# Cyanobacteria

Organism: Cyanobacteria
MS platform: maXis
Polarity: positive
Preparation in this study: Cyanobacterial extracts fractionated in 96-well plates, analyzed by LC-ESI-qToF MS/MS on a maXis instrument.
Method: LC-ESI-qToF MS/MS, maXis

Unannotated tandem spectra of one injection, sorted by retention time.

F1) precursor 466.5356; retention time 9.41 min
#1 130.014 [2]
#2 140.941 [2]
#3 214.253 [2]
#4 223.064 [2]
#5 226.963 [2]
#6 242.277 [2]
#7 264.933 [2]
#8 265.963 [3]
#9 270.308 [2]
#10 286.835 [2]
#11 314.848 [2]
#12 329.902 [2]
#13 375.848 [2]
#14 379.914 [2]
#15 383.156 [2]
#16 395.241 [3]
#17 428.975 [2]
#18 446.164 [2]
#19 451.379 [2]
#20 457.544 [2]
#21 463.276 [4]
#22 463.781 [11]
#23 464.197 [2]
#24 464.302 [1]
#25 466.535 [100]

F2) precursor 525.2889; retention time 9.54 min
#1 173.017 [9]
#2 186.887 [9]
#3 221.160 [8]
#4 226.943 [7]
#5 265.967 [9]
#6 271.085 [9]
#7 300.295 [8]
#8 320.875 [8]
#9 322.866 [17]
#10 327.202 [7]
#11 357.241 [7]
#12 367.363 [10]
#13 370.858 [7]
#14 388.839 [10]
#15 388.867 [8]
#16 390.883 [7]
#17 398.693 [8]
#18 437.830 [7]
#19 444.024 [7]
#20 455.260 [9]
#21 456.920 [7]
#22 464.035 [7]
#23 480.273 [8]
#24 485.311 [8]
#25 490.309 [11]
#26 501.865 [7]
#27 506.213 [9]
#28 508.410 [8]
#29 511.367 [8]
#30 522.597 [53]
#31 523.596 [33]
#32 525.291 [100]

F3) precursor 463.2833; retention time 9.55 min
#1 122.973 [84]
#2 144.080 [72]
#3 226.955 [72]
#4 227.954 [78]
#5 229.067 [86]
#6 242.284 [72]
#7 318.138 [84]
#8 393.207 [100]
#9 394.205 [66]
#10 428.234 [90]
#11 430.916 [84]
#12 451.525 [86]
#13 460.313 [80]
#14 461.231 [70]

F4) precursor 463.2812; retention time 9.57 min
#1 127.036 [59]
#2 149.028 [59]
#3 158.961 [49]
#4 166.080 [55]
#5 182.898 [57]
#6 216.055 [49]
#7 226.958 [100]
#8 260.135 [64]
#9 263.068 [47]
#10 270.970 [67]
#11 291.228 [47]
#12 323.178 [64]
#13 361.122 [51]
#14 397.287 [52]
#15 416.126 [56]
#16 420.196 [56]
#17 441.403 [59]
#18 442.830 [56]
#19 447.318 [49]
#20 460.129 [49]

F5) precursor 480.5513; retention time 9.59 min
#1 207.116 [2]
#2 226.955 [2]
#3 228.270 [2]
#4 252.861 [2]
#5 254.141 [3]
#6 255.905 [2]
#7 256.294 [2]
#8 268.222 [2]
#9 285.920 [3]
#10 292.250 [2]
#11 344.868 [2]
#12 347.327 [3]
#13 392.750 [2]
#14 394.289 [2]
#15 412.246 [2]
#16 441.299 [3]
#17 444.082 [2]
#18 445.434 [3]
#19 463.683 [2]
#20 465.554 [2]
#21 475.743 [2]
#22 477.307 [2]
#23 478.247 [2]
#24 478.262 [2]
#25 478.325 [2]
#26 480.550 [100]

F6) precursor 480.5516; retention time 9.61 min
#1 101.058 [2]
#2 107.969 [3]
#3 129.058 [3]
#4 188.115 [2]
#5 222.197 [2]
#6 226.948 [2]
#7 228.269 [2]
#8 243.286 [2]
#9 247.212 [3]
#10 256.305 [2]
#11 260.883 [3]
#12 270.315 [2]
#13 279.242 [2]
#14 371.720 [2]
#15 381.320 [2]
#16 392.213 [2]
#17 400.857 [2]
#18 419.294 [2]
#19 440.031 [2]
#20 441.306 [2]
#21 477.265 [2]
#22 477.307 [2]
#23 477.385 [2]
#24 478.349 [2]
#25 478.772 [2]
#26 480.550 [100]

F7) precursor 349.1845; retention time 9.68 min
#1 64.974 [6]
#2 119.069 [5]
#3 140.103 [7]
#4 148.982 [5]
#5 151.096 [5]
#6 187.145 [5]
#7 203.003 [5]
#8 214.974 [5]
#9 219.173 [5]
#10 267.157 [5]
#11 275.160 [5]
#12 280.904 [5]
#13 294.993 [5]
#14 307.221 [9]
#15 331.151 [5]
#16 342.808 [7]
#17 347.130 [4]
#18 349.184 [100]

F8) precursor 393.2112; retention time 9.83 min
#1 184.984 [7]
#2 227.195 [6]
#3 287.258 [6]
#4 335.290 [7]
#5 349.262 [6]
#6 353.291 [8]
#7 357.858 [6]
#8 358.224 [9]
#9 362.185 [8]
#10 370.686 [7]
#11 378.265 [7]
#12 390.244 [5]
#13 391.149 [6]
#14 391.222 [5]
#15 391.289 [7]
#16 391.336 [6]
#17 393.210 [100]

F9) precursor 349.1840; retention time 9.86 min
#1 133.986 [8]
#2 160.137 [6]
#3 231.105 [6]
#4 270.882 [6]
#5 282.913 [9]
#6 306.236 [8]
#7 347.180 [5]
#8 347.271 [7]
#9 347.311 [5]
#10 349.183 [100]

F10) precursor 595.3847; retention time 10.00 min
#1 122.098 [14]
#2 123.096 [7]
#3 131.064 [7]
#4 158.968 [7]
#5 175.921 [8]
#6 216.918 [7]
#7 226.953 [19]
#8 253.285 [7]
#9 257.014 [8]
#10 259.916 [8]
#11 261.108 [8]
#12 273.143 [7]
#13 293.034 [7]
#14 294.948 [6]
#15 296.331 [12]
#16 303.930 [6]
#17 320.870 [7]
#18 358.769 [7]
#19 362.925 [8]
#20 376.312 [6]
#21 388.837 [6]
#22 389.856 [6]
#23 456.836 [6]
#24 478.055 [6]
#25 480.888 [6]
#26 524.829 [7]
#27 525.288 [10]
#28 526.301 [6]
#29 529.073 [7]
#30 531.301 [7]
#31 533.850 [7]
#32 553.207 [6]
#33 584.351 [7]
#34 592.384 [8]
#35 593.879 [8]
#36 595.381 [100]

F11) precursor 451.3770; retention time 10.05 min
#1 149.091 [6]
#2 177.111 [5]
#3 203.909 [5]
#4 281.165 [5]
#5 300.902 [5]
#6 312.357 [5]
#7 313.061 [5]
#8 385.237 [7]
#9 413.268 [16]
#10 416.934 [6]
#11 417.264 [4]
#12 419.254 [6]
#13 420.253 [5]
#14 448.767 [5]
#15 449.189 [6]
#16 449.286 [5]
#17 451.377 [100]

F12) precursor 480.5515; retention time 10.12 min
#1 99.121 [3]
#2 128.954 [2]
#3 158.965 [2]
#4 177.109 [3]
#5 228.273 [3]
#6 242.276 [2]
#7 256.300 [2]
#8 257.308 [2]
#9 270.318 [3]
#10 271.318 [2]
#11 287.696 [2]
#12 292.231 [2]
#13 304.291 [3]
#14 306.225 [2]
#15 413.220 [3]
#16 420.016 [2]
#17 441.294 [2]
#18 445.404 [2]
#19 449.264 [2]
#20 474.754 [3]
#21 477.277 [3]
#22 478.243 [2]
#23 478.317 [2]
#24 480.551 [100]

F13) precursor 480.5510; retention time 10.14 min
#1 107.963 [2]
#2 122.096 [2]
#3 144.075 [2]
#4 200.882 [1]
#5 218.081 [2]
#6 226.952 [1]
#7 228.264 [1]
#8 242.286 [2]
#9 243.288 [2]
#10 260.887 [1]
#11 272.946 [1]
#12 299.072 [1]
#13 305.146 [1]
#14 311.180 [1]
#15 330.236 [1]
#16 341.344 [1]
#17 356.726 [2]
#18 357.433 [2]
#19 360.181 [1]
#20 366.898 [1]
#21 413.095 [1]
#22 413.265 [1]
#23 414.248 [1]
#24 414.277 [1]
#25 432.305 [1]
#26 433.978 [2]
#27 441.303 [2]
#28 442.298 [1]
#29 450.755 [1]
#30 453.523 [2]
#31 477.293 [2]
#32 478.251 [1]
#33 478.500 [2]
#34 480.550 [100]

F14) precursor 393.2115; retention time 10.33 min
#1 109.101 [4]
#2 149.029 [7]
#3 158.961 [6]
#4 164.105 [5]
#5 180.101 [5]
#6 189.083 [4]
#7 226.954 [7]
#8 248.092 [4]
#9 254.875 [5]
#10 257.158 [4]
#11 265.325 [4]
#12 309.304 [4]
#13 315.212 [4]
#14 316.153 [4]
#15 322.913 [5]
#16 323.034 [4]
#17 325.956 [4]
#18 342.823 [4]
#19 347.419 [5]
#20 352.105 [4]
#21 368.810 [5]
#22 390.270 [5]
#23 391.110 [4]
#24 391.185 [4]
#25 391.263 [7]
#26 391.333 [4]
#27 391.362 [5]
#28 393.210 [100]

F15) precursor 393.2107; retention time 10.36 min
#1 140.986 [9]
#2 240.919 [9]
#3 315.199 [6]
#4 327.226 [7]
#5 338.076 [7]
#6 346.783 [6]
#7 353.167 [6]
#8 391.170 [6]
#9 391.327 [7]
#10 393.210 [100]

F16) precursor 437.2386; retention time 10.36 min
#1 184.887 [8]
#2 203.125 [7]
#3 304.986 [9]
#4 315.135 [8]
#5 320.864 [6]
#6 366.101 [7]
#7 373.142 [9]
#8 381.162 [6]
#9 392.901 [8]
#10 434.169 [7]
#11 434.267 [5]
#12 434.746 [6]
#13 435.158 [7]
#14 437.236 [100]

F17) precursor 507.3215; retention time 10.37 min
#1 155.065 [44]
#2 189.163 [53]
#3 200.039 [43]
#4 203.122 [49]
#5 214.939 [39]
#6 216.904 [45]
#7 223.201 [56]
#8 248.155 [53]
#9 265.964 [45]
#10 270.312 [38]
#11 282.317 [45]
#12 292.245 [43]
#13 300.995 [55]
#14 305.797 [45]
#15 354.054 [40]
#16 365.378 [43]
#17 375.213 [41]
#18 389.876 [37]
#19 392.809 [46]
#20 425.184 [40]
#21 437.231 [100]
#22 438.247 [38]
#23 441.301 [29]
#24 442.293 [34]
#25 442.871 [40]
#26 443.315 [38]
#27 460.061 [40]
#28 473.827 [45]
#29 487.340 [42]
#30 488.337 [69]
#31 490.525 [43]
#32 492.577 [41]
#33 501.339 [43]
#34 504.343 [38]
#35 505.331 [40]
#36 505.390 [35]

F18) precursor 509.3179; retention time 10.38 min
#1 129.986 [6]
#2 156.142 [4]
#3 172.062 [4]
#4 178.994 [3]
#5 184.903 [5]
#6 199.089 [3]
#7 226.951 [4]
#8 238.918 [4]
#9 252.883 [4]
#10 254.287 [4]
#11 255.797 [4]
#12 258.282 [4]
#13 268.270 [4]
#14 278.099 [4]
#15 282.310 [5]
#16 306.899 [10]
#17 308.887 [4]
#18 310.099 [4]
#19 371.010 [4]
#20 372.295 [4]
#21 373.110 [4]
#22 373.833 [5]
#23 381.169 [5]
#24 416.219 [5]
#25 421.218 [4]
#26 425.154 [4]
#27 437.276 [4]
#28 441.284 [4]
#29 472.216 [4]
#30 492.552 [6]
#31 493.557 [5]
#32 506.929 [4]
#33 507.212 [4]
#34 507.329 [23]
#35 507.813 [6]
#36 509.315 [100]

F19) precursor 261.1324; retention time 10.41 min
#1 180.026 [5]
#2 258.275 [6]
#3 259.112 [10]
#4 259.159 [9]
#5 259.220 [5]
#6 259.290 [5]
#7 261.129 [100]

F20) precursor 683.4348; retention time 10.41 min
#1 123.961 [12]
#2 200.120 [12]
#3 226.950 [8]
#4 263.186 [8]
#5 281.858 [13]
#6 288.922 [12]
#7 300.176 [9]
#8 309.265 [8]
#9 329.211 [8]
#10 335.211 [8]
#11 362.919 [10]
#12 385.419 [9]
#13 408.004 [9]
#14 453.292 [8]
#15 471.298 [9]
#16 482.577 [11]
#17 495.268 [14]
#18 496.261 [11]
#19 497.810 [9]
#20 500.967 [8]
#21 532.327 [13]
#22 540.352 [9]
#23 545.049 [8]
#24 559.341 [9]
#25 569.891 [9]
#26 571.717 [8]
#27 592.378 [8]
#28 611.942 [9]
#29 613.334 [9]
#30 614.347 [9]
#31 635.902 [9]
#32 640.901 [8]
#33 664.416 [8]
#34 665.853 [8]
#35 681.419 [15]
#36 683.432 [100]

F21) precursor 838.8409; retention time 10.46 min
#1 107.967 [8]
#2 158.965 [14]
#3 161.113 [8]
#4 192.122 [9]
#5 226.951 [100]
#6 274.850 [9]
#7 292.125 [11]
#8 319.940 [8]
#9 351.225 [8]
#10 358.238 [10]
#11 362.919 [9]
#12 420.330 [8]
#13 433.327 [10]
#14 441.318 [8]
#15 447.286 [10]
#16 489.331 [8]
#17 494.565 [19]
#18 495.571 [20]
#19 496.576 [9]
#20 498.898 [13]
#21 540.363 [10]
#22 546.050 [8]
#23 566.895 [12]
#24 584.048 [9]
#25 630.306 [8]
#26 634.871 [14]
#27 635.935 [10]
#28 665.431 [9]
#29 678.450 [8]
#30 702.867 [19]
#31 771.469 [10]
#32 772.496 [10]
#33 809.765 [10]
#34 820.060 [8]
#35 823.586 [10]
#36 835.302 [9]

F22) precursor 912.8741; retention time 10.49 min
#1 147.104 [3]
#2 175.126 [3]
#3 226.956 [6]
#4 265.974 [4]
#5 266.963 [3]
#6 329.203 [3]
#7 331.917 [3]
#8 349.985 [3]
#9 351.726 [3]
#10 358.225 [3]
#11 362.927 [6]
#12 430.922 [3]
#13 456.322 [3]
#14 462.953 [3]
#15 492.557 [3]
#16 492.667 [3]
#17 494.569 [100]
#18 495.568 [50]
#19 496.577 [11]
#20 497.581 [4]
#21 566.897 [3]
#22 591.946 [3]
#23 598.901 [3]
#24 616.821 [3]
#25 629.430 [4]
#26 643.978 [3]
#27 773.944 [3]
#28 774.315 [3]
#29 826.757 [4]
#30 841.803 [3]
#31 844.835 [3]
#32 852.099 [3]
#33 856.823 [3]
#34 888.779 [3]
#35 896.265 [3]
#36 909.567 [4]

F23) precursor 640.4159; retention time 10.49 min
#1 129.989 [15]
#2 157.100 [19]
#3 200.125 [15]
#4 200.953 [19]
#5 226.953 [30]
#6 230.012 [18]
#7 231.103 [18]
#8 265.957 [29]
#9 282.191 [18]
#10 283.263 [35]
#11 301.170 [20]
#12 302.175 [18]
#13 306.188 [17]
#14 323.061 [15]
#15 371.250 [17]
#16 375.203 [16]
#17 430.942 [18]
#18 441.304 [15]
#19 447.690 [16]
#20 449.190 [15]
#21 459.298 [14]
#22 502.942 [15]
#23 504.913 [16]
#24 505.329 [14]
#25 569.320 [23]
#26 571.317 [15]
#27 577.303 [14]
#28 578.839 [16]
#29 594.588 [15]
#30 607.514 [19]
#31 622.607 [17]
#32 638.097 [14]
#33 638.268 [18]
#34 638.309 [14]
#35 638.463 [14]
#36 640.416 [100]

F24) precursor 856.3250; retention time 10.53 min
#1 158.963 [3]
#2 173.116 [5]
#3 173.863 [3]
#4 179.111 [3]
#5 194.119 [3]
#6 201.144 [3]
#7 220.167 [3]
#8 226.259 [3]
#9 226.949 [5]
#10 231.223 [3]
#11 234.198 [3]
#12 265.977 [3]
#13 311.921 [3]
#14 412.787 [3]
#15 419.294 [3]
#16 430.914 [3]
#17 438.502 [3]
#18 439.510 [3]
#19 441.296 [100]
#20 442.300 [25]
#21 453.298 [4]
#22 515.886 [3]
#23 545.148 [3]
#24 561.864 [4]
#25 591.406 [3]
#26 613.422 [4]
#27 628.408 [3]
#28 677.429 [3]
#29 759.513 [3]
#30 819.530 [3]
#31 838.301 [5]
#32 841.820 [3]
#33 853.374 [3]
#34 853.589 [4]
#35 854.155 [3]
#36 854.601 [5]

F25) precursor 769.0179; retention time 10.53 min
#1 160.972 [10]
#2 178.122 [12]
#3 226.950 [100]
#4 227.955 [21]
#5 247.203 [10]
#6 251.190 [10]
#7 281.692 [13]
#8 288.696 [10]
#9 303.237 [11]
#10 348.295 [10]
#11 362.925 [19]
#12 363.907 [11]
#13 368.263 [12]
#14 383.925 [11]
#15 414.276 [10]
#16 424.252 [10]
#17 430.917 [20]
#18 441.290 [10]
#19 475.296 [10]
#20 488.873 [11]
#21 498.900 [16]
#22 529.019 [11]
#23 540.363 [10]
#24 566.886 [12]
#25 598.367 [12]
#26 621.428 [10]
#27 629.841 [10]
#28 634.874 [50]
#29 719.477 [11]
#30 755.006 [14]
#31 756.527 [10]
#32 756.696 [10]
#33 757.510 [21]
#34 765.542 [14]
#35 766.542 [21]
#36 766.809 [17]

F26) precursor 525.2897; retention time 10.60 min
#1 108.074 [8]
#2 146.069 [7]
#3 184.889 [5]
#4 248.130 [8]
#5 320.862 [13]
#6 350.114 [8]
#7 385.240 [10]
#8 388.853 [9]
#9 417.214 [6]
#10 425.224 [6]
#11 441.167 [6]
#12 441.197 [6]
#13 442.288 [7]
#14 448.243 [7]
#15 456.260 [9]
#16 456.345 [6]
#17 456.835 [11]
#18 461.196 [6]
#19 480.499 [10]
#20 481.542 [7]
#21 500.443 [11]
#22 518.311 [9]
#23 522.301 [11]
#24 522.343 [6]
#25 522.592 [38]
#26 523.357 [11]
#27 523.599 [19]
#28 525.286 [100]

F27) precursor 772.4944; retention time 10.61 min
#1 158.967 [48]
#2 217.807 [18]
#3 226.952 [100]
#4 265.965 [24]
#5 278.169 [18]
#6 293.191 [13]
#7 356.913 [15]
#8 362.922 [19]
#9 366.733 [14]
#10 380.248 [17]
#11 430.911 [35]
#12 431.919 [21]
#13 441.299 [19]
#14 442.807 [17]
#15 468.297 [14]
#16 469.284 [14]
#17 469.792 [14]
#18 494.563 [18]
#19 495.318 [14]
#20 498.896 [46]
#21 522.329 [15]
#22 546.361 [16]
#23 562.708 [15]
#24 566.881 [24]
#25 585.400 [14]
#26 606.927 [15]
#27 613.396 [15]
#28 634.872 [17]
#29 661.174 [15]
#30 700.476 [18]
#31 720.790 [15]
#32 748.805 [17]
#33 768.775 [33]
#34 769.024 [31]
#35 769.271 [39]
#36 772.486 [96]

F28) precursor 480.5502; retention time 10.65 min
#1 140.073 [2]
#2 156.917 [3]
#3 158.973 [3]
#4 165.098 [4]
#5 228.275 [3]
#6 242.931 [4]
#7 243.126 [3]
#8 256.259 [2]
#9 268.799 [2]
#10 270.315 [2]
#11 274.035 [3]
#12 284.283 [3]
#13 287.004 [2]
#14 308.947 [2]
#15 313.180 [2]
#16 319.684 [2]
#17 333.211 [2]
#18 338.155 [3]
#19 345.929 [2]
#20 354.128 [3]
#21 379.162 [3]
#22 412.811 [2]
#23 419.249 [2]
#24 440.307 [2]
#25 440.892 [3]
#26 441.298 [57]
#27 442.298 [10]
#28 443.295 [3]
#29 461.872 [2]
#30 468.887 [2]
#31 477.242 [2]
#32 477.296 [4]
#33 478.138 [2]
#34 478.787 [3]
#35 480.549 [100]

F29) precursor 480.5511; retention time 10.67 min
#1 240.265 [2]
#2 242.280 [3]
#3 243.285 [2]
#4 245.095 [3]
#5 254.284 [3]
#6 256.259 [5]
#7 257.262 [5]
#8 265.971 [4]
#9 270.312 [3]
#10 306.894 [2]
#11 307.155 [2]
#12 325.679 [2]
#13 337.165 [3]
#14 345.904 [2]
#15 356.906 [3]
#16 372.699 [2]
#17 384.167 [3]
#18 411.228 [3]
#19 413.001 [3]
#20 414.690 [3]
#21 438.371 [2]
#22 440.278 [3]
#23 441.296 [54]
#24 441.377 [3]
#25 442.301 [12]
#26 448.278 [2]
#27 465.433 [3]
#28 477.251 [2]
#29 477.306 [7]
#30 477.387 [3]
#31 478.289 [2]
#32 478.325 [3]
#33 478.399 [3]
#34 480.548 [100]

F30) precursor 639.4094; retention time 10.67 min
#1 83.886 [8]
#2 115.074 [5]
#3 140.962 [6]
#4 157.101 [8]
#5 158.961 [5]
#6 209.137 [8]
#7 210.229 [6]
#8 226.948 [15]
#9 228.134 [5]
#10 255.230 [5]
#11 283.259 [5]
#12 295.308 [5]
#13 315.884 [5]
#14 351.721 [7]
#15 357.353 [6]
#16 362.927 [9]
#17 368.949 [6]
#18 370.225 [7]
#19 382.250 [7]
#20 393.223 [5]
#21 419.233 [5]
#22 447.288 [5]
#23 469.771 [6]
#24 478.277 [7]
#25 505.908 [7]
#26 548.601 [6]
#27 569.310 [10]
#28 575.370 [5]
#29 596.038 [6]
#30 604.400 [6]
#31 635.911 [6]
#32 637.170 [6]
#33 637.341 [10]
#34 637.390 [10]
#35 637.878 [5]
#36 639.411 [100]
